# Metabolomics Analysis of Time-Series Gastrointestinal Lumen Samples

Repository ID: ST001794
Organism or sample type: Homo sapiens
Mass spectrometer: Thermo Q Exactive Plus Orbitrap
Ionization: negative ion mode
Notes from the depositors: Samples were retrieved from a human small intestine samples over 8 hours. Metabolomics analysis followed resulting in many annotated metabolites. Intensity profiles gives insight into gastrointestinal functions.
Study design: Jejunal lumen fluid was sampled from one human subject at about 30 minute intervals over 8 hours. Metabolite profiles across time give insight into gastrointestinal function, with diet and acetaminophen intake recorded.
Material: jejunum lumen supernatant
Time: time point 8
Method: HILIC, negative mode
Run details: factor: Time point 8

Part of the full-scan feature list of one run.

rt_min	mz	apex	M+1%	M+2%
1.52	235.079	1.1e5	-	-
1.52	275.055	1.0e5	-	-
1.53	287.055	3.6e5	-	-
1.53	187.940	2.9e5	-	-
1.53	343.211	9.5e4	25	-
1.53	331.129	9.2e4	-	-
1.54	295.021	2.5e5	12	-
1.54	259.045	2.2e5	-	-
1.54	211.046	1.3e5	-	-
1.54	141.018	1.2e5	-	-
1.54	291.071	1.1e5	-	-
1.54	117.017	9.2e4	-	-
1.54	232.930	9.2e4	-	-
1.55	95.023	3.4e5	4	-
1.55	389.123	1.3e5	22	-
1.55	112.984	4.1e5	-	-
1.55	89.023	3.7e5	-	-
1.55	191.018	2.6e5	-	-
1.55	349.201	1.2e5	23	-
1.55	98.023	1.1e5	-	-
1.56	581.239	2.1e5	33	-
1.56	197.807	1.0e5	-	-
1.57	113.023	4.3e5	-	-
1.57	199.027	2.6e5	-	-
1.57	188.998	9.3e4	-	-
1.57	221.902	9.2e4	-	-
1.58	133.013	1.1e5	-	-
1.58	89.023	3.7e5	-	-
1.58	160.934	1.7e5	-	-
1.58	200.091	9.7e4	-	-
1.59	87.018	2.0e5	-	-
1.59	191.055	9.7e4	-	-
1.59	261.006	1.9e5	12	6
1.59	171.830	1.4e5	-	-
1.60	201.039	1.6e5	7	-
1.60	84.007	1.4e5	-	-
1.60	140.984	9.6e4	-	-
1.60	144.922	6.3e5	-	-
1.61	116.927	4.3e5	-	-
1.61	85.028	2.8e5	-	-
1.61	320.991	1.2e5	12	-
1.61	116.919	1.1e5	-	-
1.61	161.044	5.1e5	7	-
1.61	157.049	3.3e5	7	-
1.61	117.054	2.7e5	-	-
1.61	101.932	2.6e5	7	-
1.61	197.021	2.4e5	5	35
1.62	112.984	4.3e5	-	-
1.62	207.050	3.7e5	8	-
1.62	213.039	1.2e5	-	-
1.62	212.055	9.5e4	-	-
1.62	99.924	8.8e4	-	-
1.63	89.023	3.8e5	5	-
1.63	138.054	9.4e4	-	-
1.64	117.054	6.5e5	6	-
1.64	139.038	4.4e5	10	-
1.64	179.033	1.7e5	10	-
1.65	257.077	1.1e5	-	-
1.65	112.047	1.0e5	-	-
1.65	297.144	9.4e4	-	-
1.65	192.980	4.0e5	5	4
1.65	465.102	1.2e5	27	-
1.66	137.023	3.3e5	10	-
1.66	244.003	1.8e5	20	-
1.67	219.050	5.0e5	10	-
1.67	173.044	4.7e5	8	-
1.67	89.023	4.2e5	-	-
1.67	281.027	1.4e5	-	-
1.67	139.002	9.6e4	-	-
1.67	99.043	8.8e4	-	-
1.68	82.953	5.3e5	-	-
1.68	115.919	3.3e5	-	-
1.68	83.023	9.8e4	-	-
1.69	382.020	2.0e5	13	-
1.69	503.031	1.9e5	20	-
1.69	111.007	1.4e5	-	-
1.69	247.917	1.2e5	-	-
1.70	129.022	2.1e5	-	-
1.70	129.025	1.0e5	-	-
1.71	483.013	2.7e5	-	-
1.71	129.028	1.4e5	-	-
1.71	186.076	1.3e5	-	-
1.71	252.008	1.1e5	-	-
1.71	82.952	3.4e5	-	-
1.71	128.992	2.9e5	-	-
1.71	129.046	2.7e5	7	-
1.71	65.013	2.6e5	-	-
1.71	297.999	9.3e4	-	-
1.72	309.968	2.4e5	-	-
1.72	79.956	1.2e5	-	-
1.73	507.092	1.5e5	-	-
1.73	171.028	1.5e5	-	-
1.73	179.881	9.0e4	-	-
1.74	75.007	1.1e5	-	-
1.75	82.952	5.7e5	-	-
1.75	258.007	1.2e5	-	-
1.75	186.112	1.8e5	-	-
1.75	291.017	9.9e4	-	-
1.77	82.953	5.8e5	-	-
1.77	228.943	2.5e5	-	-
1.77	281.027	3.3e5	12	-
1.77	188.985	1.4e5	-	-
1.78	377.069	4.7e5	22	6
1.78	228.008	4.1e5	24	-
1.79	267.011	1.7e5	-	-
1.80	173.044	9.1e4	-	-
1.80	465.102	2.2e5	-	-
1.80	184.060	1.3e5	-	-
1.81	451.086	2.0e5	-	-
1.81	257.077	1.7e5	14	-
1.81	266.017	1.3e5	36	-
1.81	234.076	9.9e4	-	-
1.81	215.091	9.3e4	8	-
1.81	214.928	1.1e5	-	-
1.82	383.060	9.4e4	25	-
1.82	103.038	5.5e5	5	-
1.83	229.034	1.0e5	-	-
1.83	137.034	1.0e5	-	-
1.84	274.092	1.1e5	-	-
1.85	121.028	1.8e5	9	-
1.85	393.118	1.2e5	25	-
1.85	140.984	9.6e4	-	-
1.85	165.018	5.9e5	9	-
1.85	305.032	4.0e5	12	4
1.87	293.066	2.1e5	17	-
1.87	199.071	1.2e5	-	-
1.87	211.082	1.9e5	-	-
1.87	373.032	1.1e5	15	33
1.88	220.060	5.2e5	12	-
1.88	169.049	4.2e5	-	-
1.88	112.984	3.6e5	-	-
1.88	93.044	1.4e5	-	-
1.88	133.013	9.4e4	-	-
1.88	144.922	5.7e5	-	-
1.88	281.138	1.3e5	-	-
1.89	61.987	3.7e5	-	-
1.90	89.023	6.4e5	-	-
1.90	112.984	3.2e5	-	-
1.90	172.096	1.6e5	-	-
1.91	71.012	1.3e5	-	-
1.91	201.039	9.7e4	-	-
1.91	447.059	9.6e4	-	-
1.91	61.987	4.0e5	-	-
1.91	137.059	1.5e5	13	-
1.91	193.049	1.1e5	-	-
1.92	262.986	1.6e5	-	-
1.92	215.072	2.2e5	10	-
1.92	149.041	9.6e4	-	-
1.93	202.964	2.2e5	-	-
1.93	171.026	1.9e5	-	-
1.93	131.070	1.2e5	-	-
1.94	133.013	1.4e5	-	-
1.94	185.961	1.0e5	-	-
1.94	185.044	4.9e5	9	-
1.96	112.984	4.2e5	-	-
1.96	96.958	1.2e5	-	-
1.97	132.866	6.2e5	-	-
1.97	277.092	2.0e5	15	-
1.97	190.049	1.1e5	-	-
1.98	116.927	4.1e5	-	-
1.98	169.832	3.8e5	-	-
1.98	171.830	2.0e5	-	-
1.98	136.861	2.0e5	-	-
1.99	132.866	6.5e5	-	-
1.99	134.863	4.5e5	-	-
1.99	167.835	3.3e5	-	-
1.99	101.932	3.0e5	-	-
1.99	85.028	3.2e5	-	-
1.99	180.032	2.4e5	-	-
1.99	195.065	1.4e5	-	-
1.99	239.053	1.1e5	-	-
2.00	93.033	2.5e5	-	-
2.00	355.083	2.2e5	22	-
2.00	111.043	1.6e5	-	-
2.00	247.042	1.6e5	-	-
2.00	236.040	1.4e5	-	-
2.00	75.007	1.1e5	-	-
2.01	85.028	2.5e5	-	-
2.01	155.033	2.0e5	10	-
2.01	207.028	1.7e5	-	-
2.01	245.046	1.4e5	-	-
2.01	98.937	1.3e5	-	-
2.02	116.927	4.6e5	-	-
2.02	211.060	2.1e5	-	-
2.02	180.065	1.4e5	-	-
2.02	185.055	1.1e5	-	-
2.02	199.060	4.5e5	9	-
2.02	132.866	4.0e5	-	-
2.02	187.060	2.4e5	10	-
2.02	218.996	2.4e5	-	-
2.03	225.025	1.1e5	-	-
2.04	101.932	3.7e5	7	-
2.04	155.070	2.3e5	10	-
2.04	169.049	2.2e5	10	-
2.04	237.076	2.2e5	-	-
2.04	232.930	9.4e4	-	-
2.04	160.934	1.2e5	-	-
2.04	225.039	1.0e5	-	-
2.05	171.065	3.1e5	10	-
2.05	84.007	2.0e5	-	-
2.06	103.038	2.0e5	-	-
2.07	112.984	5.0e5	-	-
2.07	271.165	4.6e5	13	-
2.07	261.136	2.0e5	-	-
2.07	89.023	4.7e5	-	-
2.07	363.107	3.2e5	21	-
2.07	110.974	2.5e5	-	-
2.07	218.991	1.5e5	7	-
2.07	184.060	1.2e5	-	-
2.08	369.027	6.8e5	15	-
2.08	171.011	3.7e5	-	-
2.09	211.046	1.6e5	-	-
2.09	98.938	1.4e5	-	-
2.09	201.039	1.2e5	-	-
2.09	169.085	1.0e5	-	-
2.10	110.974	4.9e5	-	-
2.11	125.023	4.8e5	-	-
2.12	258.019	2.6e5	26	-
2.12	197.044	1.0e5	-	-
2.13	158.081	9.7e4	-	-
2.14	305.033	2.1e5	13	-
2.14	468.287	1.1e5	36	-
2.14	125.023	5.1e5	9	-
2.15	219.086	9.5e4	-	-
2.15	132.866	3.9e5	-	-
2.16	172.096	2.8e5	10	-
2.16	117.054	2.6e5	-	-
2.16	187.096	1.1e5	-	-
2.16	201.075	1.0e5	14	-
2.16	153.867	9.3e4	-	-
2.16	197.807	8.9e4	-	-
2.18	141.054	1.4e5	-	-
2.18	196.852	1.0e5	-	-
2.19	110.974	2.1e5	-	-
2.20	495.306	5.1e5	30	6
2.20	400.051	1.8e5	-	-
2.20	113.023	1.6e5	-	-
2.20	189.039	1.0e5	-	-
2.21	383.043	2.1e5	-	-
2.22	89.023	4.0e5	-	-
2.22	223.871	3.1e5	-	-
2.22	245.894	4.7e5	-	-
2.22	242.029	1.2e5	-	-
2.23	161.912	6.6e5	-	-
2.23	221.873	4.4e5	-	-
2.23	399.074	1.5e5	-	-
2.23	503.031	1.5e5	-	-
2.24	248.892	6.0e5	-	-
2.24	240.901	2.3e5	-	-
2.24	159.885	1.9e5	-	-
2.24	186.904	1.4e5	-	-
2.24	136.890	1.8e5	-	-
2.24	275.022	1.1e5	-	-
2.25	398.071	5.6e5	-	-
2.25	248.921	4.8e5	-	-
2.25	168.029	1.1e5	-	-
2.25	62.984	2.0e5	-	-
2.26	227.055	1.0e5	13	-
2.27	134.893	5.5e5	-	-
2.27	193.034	3.0e5	8	-
2.27	241.898	2.5e5	-	-
2.27	161.883	1.0e5	-	-
2.27	204.931	9.9e4	-	-
2.27	210.024	1.2e5	-	-
2.28	250.891	2.6e5	-	-
2.29	180.032	9.8e4	-	-
2.30	63.991	4.0e5	-	-
2.30	144.065	2.5e5	-	-
2.30	112.984	1.9e5	-	-
2.30	227.996	3.7e5	9	3
2.30	288.057	1.8e5	-	-
2.30	239.091	1.0e5	14	-
2.32	134.893	5.4e5	-	-
2.32	61.995	3.7e5	-	-
2.32	96.958	1.2e5	-	-
2.32	197.067	2.0e5	-	-
2.32	226.059	9.3e4	-	-
2.33	144.065	4.0e5	8	-
2.33	153.054	2.0e5	-	-
2.34	131.033	3.3e5	7	-
2.35	101.932	2.8e5	-	-
2.35	194.854	1.5e5	-	-
2.35	216.980	1.5e5	-	-
2.35	196.852	1.2e5	-	-
2.35	132.866	4.8e5	-	-
2.35	112.984	3.0e5	-	-
2.36	204.980	2.9e5	8	-
2.37	236.040	1.6e5	-	-
2.37	197.021	1.4e5	-	-
2.38	144.922	6.0e5	-	-
2.39	377.069	3.2e5	18	5
2.39	228.008	2.4e5	24	-
2.39	133.013	9.9e4	-	-
2.40	132.866	4.9e5	-	-
2.40	129.018	3.7e5	6	-
2.40	158.044	2.7e5	8	-
2.40	135.043	2.5e5	11	-
2.40	155.033	2.2e5	8	-
2.40	114.054	1.7e5	-	-
2.40	253.071	1.7e5	15	-
2.40	251.055	1.5e5	-	-
2.40	111.007	9.4e4	-	-
2.41	183.005	5.0e5	-	-
2.41	193.034	4.3e5	-	-
2.41	209.021	2.4e5	24	32
2.41	227.055	1.3e5	-	-
2.42	133.013	1.1e5	-	-
2.42	185.002	1.7e5	-	-
2.42	123.043	1.2e5	-	-
2.43	144.922	6.5e5	-	-
2.43	112.984	3.8e5	-	-
2.43	211.046	2.0e5	-	-
2.44	185.044	1.8e5	11	-
2.44	241.071	1.3e5	11	-
2.47	131.033	5.1e5	-	-
2.47	171.011	1.4e5	-	-
2.47	132.866	4.9e5	-	-
2.47	369.027	2.0e5	20	-
2.47	141.018	1.4e5	-	-
2.47	265.071	9.2e4	22	-
2.48	84.007	1.7e5	-	-
2.48	133.013	1.3e5	-	-
2.48	96.958	1.2e5	-	-
2.49	166.049	4.2e5	-	-
2.50	132.866	5.6e5	-	-
2.50	116.927	4.1e5	-	-
2.50	171.830	1.9e5	-	-
2.50	391.033	6.7e5	14	-
2.50	167.835	3.4e5	-	-
2.50	85.028	2.4e5	-	-
2.50	134.893	1.8e5	-	-
2.50	97.028	1.7e5	-	-
2.50	133.013	1.4e5	-	-
2.50	187.040	1.2e5	-	-
2.50	221.902	1.0e5	-	-
2.51	101.932	3.2e5	-	-
2.51	471.240	1.3e5	-	-
2.52	112.984	3.9e5	-	-
2.53	202.107	3.0e5	-	-
2.53	132.866	5.3e5	-	-
2.53	169.832	3.8e5	-	-
2.53	111.080	1.3e5	-	-
2.53	267.048	9.9e4	-	-
2.54	123.043	1.8e5	11	-
2.54	182.044	1.0e5	-	-
2.54	205.049	9.0e4	-	-
2.54	155.070	2.0e5	10	-
2.54	111.007	9.1e4	-	-
2.55	167.033	2.4e5	10	-
2.55	108.020	1.9e5	-	-
2.55	251.011	1.1e5	24	-
2.56	129.054	3.0e5	-	-
2.58	129.054	2.8e5	-	-
2.58	239.054	2.3e5	-	-
2.59	158.081	4.2e5	8	-
2.59	349.118	2.4e5	24	-
2.59	133.013	1.1e5	-	-
2.60	129.018	1.6e5	-	-
2.61	132.866	5.3e5	-	-
2.61	112.984	4.1e5	-	-
2.61	184.060	1.5e5	-	-
2.62	89.023	3.9e5	-	-
2.62	253.028	1.0e5	-	-
2.62	210.024	1.0e5	-	-
2.63	61.987	6.3e5	-	-
2.64	217.051	1.3e5	-	-
2.64	211.018	5.2e5	9	-
2.64	173.044	2.5e5	-	-
2.65	133.013	9.7e4	-	-
2.66	166.049	4.1e5	-	-
2.67	101.932	3.0e5	-	-
2.67	144.922	6.6e5	-	-
2.67	132.866	5.0e5	-	-
2.67	112.984	3.8e5	-	-
2.67	187.060	3.6e5	11	-
2.67	134.893	2.0e5	-	-
2.67	111.007	1.8e5	-	-
2.67	147.065	1.2e5	-	-
2.67	61.987	5.7e5	-	-
2.67	169.049	1.8e5	11	-
2.67	228.050	1.2e5	9	-
2.67	225.039	9.5e4	-	-
2.68	133.013	1.0e5	-	-
2.69	166.049	5.7e5	9	-
2.69	126.934	1.0e5	-	-
2.69	289.071	9.4e4	-	-
2.72	246.991	5.3e5	9	5
2.72	369.027	3.8e5	15	5
2.72	134.893	2.0e5	-	-
2.72	391.123	1.8e5	17	-
2.72	195.076	9.0e4	-	-
2.73	133.013	1.0e5	-	-
2.74	241.082	3.6e5	12	-
2.75	287.087	5.3e5	12	5
2.75	170.044	1.2e5	-	-
2.76	132.866	4.6e5	-	-
2.76	383.043	9.1e4	19	-
2.76	112.984	3.8e5	-	-
2.76	311.112	3.5e5	17	-
2.77	89.023	4.2e5	-	-
